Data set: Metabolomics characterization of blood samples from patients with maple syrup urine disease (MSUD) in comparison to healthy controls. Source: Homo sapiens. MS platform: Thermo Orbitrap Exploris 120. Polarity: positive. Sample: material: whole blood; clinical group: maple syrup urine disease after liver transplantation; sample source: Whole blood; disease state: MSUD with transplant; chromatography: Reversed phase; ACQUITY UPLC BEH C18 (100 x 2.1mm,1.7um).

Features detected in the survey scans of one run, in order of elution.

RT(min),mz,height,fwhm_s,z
0.45,778.712,3.0e5,1,-
0.45,762.738,2.7e5,1,-
0.45,504.767,2.7e5,1,-
0.45,728.792,2.6e5,1,-
0.45,812.753,2.5e5,1,-
0.45,754.719,2.5e5,1,-
0.45,794.688,2.3e5,1,-
0.45,822.708,2.2e5,1,1
0.45,574.752,2.1e5,1,-
0.45,476.810,2.0e5,1,-
0.45,308.888,1.6e5,2,-
0.45,460.837,1.3e5,1,-
0.45,90.977,1.6e6,3,-
0.45,630.785,1.5e6,1,-
0.45,546.823,1.4e6,2,-
0.45,662.733,1.4e6,1,-
0.45,714.746,1.1e6,1,1
0.45,730.720,1.0e6,1,-
0.45,798.708,8.9e5,1,-
0.45,614.811,8.4e5,1,-
0.45,564.795,7.7e5,1,-
0.45,310.913,7.4e5,2,-
0.45,678.707,7.2e5,1,-
0.45,746.694,6.4e5,1,-
0.45,782.734,6.3e5,1,-
0.45,664.730,6.3e5,1,-
0.45,542.731,6.3e5,1,-
0.45,640.740,6.1e5,2,-
0.45,209.009,5.9e5,2,-
0.45,814.682,5.9e5,1,-
0.45,596.743,5.7e5,1,-
0.45,298.187,5.0e5,3,-
0.45,530.849,4.8e5,2,-
0.45,766.760,4.3e5,1,-
0.45,490.789,4.2e5,1,-
0.45,732.717,4.2e5,1,-
0.45,882.669,3.9e5,1,-
0.45,632.782,3.6e5,1,-
0.45,860.676,3.5e5,1,-
0.45,309.125,3.1e5,4,-
0.45,548.821,3.0e5,1,-
0.45,748.691,2.9e5,1,-
0.45,446.888,2.9e5,1,-
0.45,438.897,2.8e5,1,-
0.45,642.738,2.8e5,1,-
0.45,682.798,2.7e5,1,-
0.45,344.984,2.4e5,2,-
0.45,644.830,2.2e5,1,-
0.45,126.921,2.2e5,2,-
0.45,838.680,1.9e5,1,-
0.45,360.958,1.9e5,1,-
0.45,830.726,1.9e5,1,-
0.45,662.802,1.8e5,1,-
0.45,765.716,1.5e5,1,-
0.45,254.881,1.5e5,1,-
0.45,896.715,1.3e5,1,-
0.46,106.951,1.6e6,3,-
0.46,444.794,1.5e6,1,-
0.46,594.745,1.4e6,1,-
0.46,174.938,1.3e6,2,-
0.46,226.951,1.2e6,2,-
0.46,528.755,1.1e6,1,-
0.46,580.769,9.3e5,1,-
0.46,458.770,8.9e5,1,-
0.46,698.772,7.9e5,1,-
0.46,378.900,7.3e5,1,-
0.46,294.843,6.2e5,2,-
0.46,374.808,5.6e5,2,-
0.46,610.719,5.6e5,1,-
0.46,278.869,4.9e5,2,-
0.46,460.768,4.4e5,1,-
0.46,328.885,4.2e5,2,-
0.46,396.872,3.7e5,1,-
0.46,866.695,3.5e5,1,-
0.46,784.732,3.4e5,1,-
0.46,762.671,2.5e5,2,-
0.46,680.707,2.4e5,2,-
0.46,464.859,2.3e5,1,-
0.46,514.779,2.3e5,1,-
0.46,276.996,2.1e5,2,-
0.46,840.687,2.0e5,1,-
0.46,374.973,1.9e5,1,-
0.46,636.730,6.6e5,1,-
0.46,652.703,6.5e5,1,-
0.46,654.701,6.2e5,1,-
0.46,570.740,6.1e5,1,-
0.46,158.964,5.5e5,3,-
0.46,722.689,5.4e5,1,-
0.46,704.717,5.2e5,1,-
0.46,620.756,4.6e5,1,-
0.46,348.827,3.5e5,1,-
0.46,84.911,2.5e5,4,-
0.46,166.951,1.7e5,3,-
0.47,418.791,1.5e6,2,-
0.47,468.807,1.4e6,1,-
0.47,434.765,1.3e6,2,-
0.47,502.752,1.3e6,1,-
0.47,486.778,1.3e6,1,-
0.47,568.742,1.1e6,1,-
0.47,332.832,1.0e6,2,-
